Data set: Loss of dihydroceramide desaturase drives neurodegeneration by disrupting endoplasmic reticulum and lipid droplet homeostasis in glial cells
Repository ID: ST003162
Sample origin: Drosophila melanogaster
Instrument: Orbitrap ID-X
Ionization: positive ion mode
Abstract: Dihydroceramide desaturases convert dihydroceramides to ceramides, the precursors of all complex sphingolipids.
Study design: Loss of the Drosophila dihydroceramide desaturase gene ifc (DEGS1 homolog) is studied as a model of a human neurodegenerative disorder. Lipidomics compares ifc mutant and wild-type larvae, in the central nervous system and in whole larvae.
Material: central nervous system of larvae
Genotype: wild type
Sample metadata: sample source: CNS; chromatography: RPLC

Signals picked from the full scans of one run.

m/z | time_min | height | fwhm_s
953.279 | 16.65 | 2.4e5 | 5
531.408 | 16.66 | 4.3e6 | 1
716.523 | 16.66 | 3.8e6 | 1
758.569 | 16.66 | 3.3e6 | 1
742.538 | 16.66 | 3.0e6 | 2
732.554 | 16.66 | 1.9e6 | 1
576.466 | 16.66 | 1.4e6 | 2
618.513 | 16.66 | 1.2e6 | 2
553.390 | 16.66 | 1.2e6 | 2
785.588 | 16.66 | 1.1e6 | 1
756.554 | 16.66 | 9.7e5 | 1
690.507 | 16.66 | 9.4e5 | 2
730.538 | 16.66 | 9.4e5 | 2
632.528 | 16.66 | 7.5e5 | 2
332.331 | 16.66 | 3.2e5 | 3
764.520 | 16.66 | 2.4e5 | 2
927.268 | 16.67 | 3.6e5 | 6
952.280 | 16.68 | 3.0e5 | 6
708.577 | 16.68 | 2.4e5 | 5
790.559 | 16.76 | 2.9e6 | 7
550.629 | 16.76 | 1.5e6 | 13
812.541 | 16.76 | 5.7e5 | 6
835.617 | 16.76 | 1.9e5 | 7
834.523 | 16.78 | 2.2e5 | 6
786.600 | 16.78 | 1.0e7 | 7
808.582 | 16.78 | 6.8e5 | 7
692.522 | 16.81 | 8.5e5 | 6
1194.816 | 16.81 | 1.8e6 | 5
1222.847 | 16.81 | 1.3e6 | 6
1221.828 | 16.81 | 3.8e5 | 7
1215.746 | 16.82 | 2.8e5 | 5
1199.772 | 16.82 | 1.9e5 | 5
1235.843 | 16.84 | 2.5e5 | 7
700.234 | 16.86 | 2.0e5 | 6
689.559 | 16.87 | 7.7e6 | 6
711.541 | 16.87 | 1.3e6 | 5
733.523 | 16.87 | 5.0e5 | 5
548.540 | 16.87 | 2.1e5 | 6
690.562 | 16.88 | 3.4e6 | 6
702.543 | 16.88 | 3.4e5 | 6
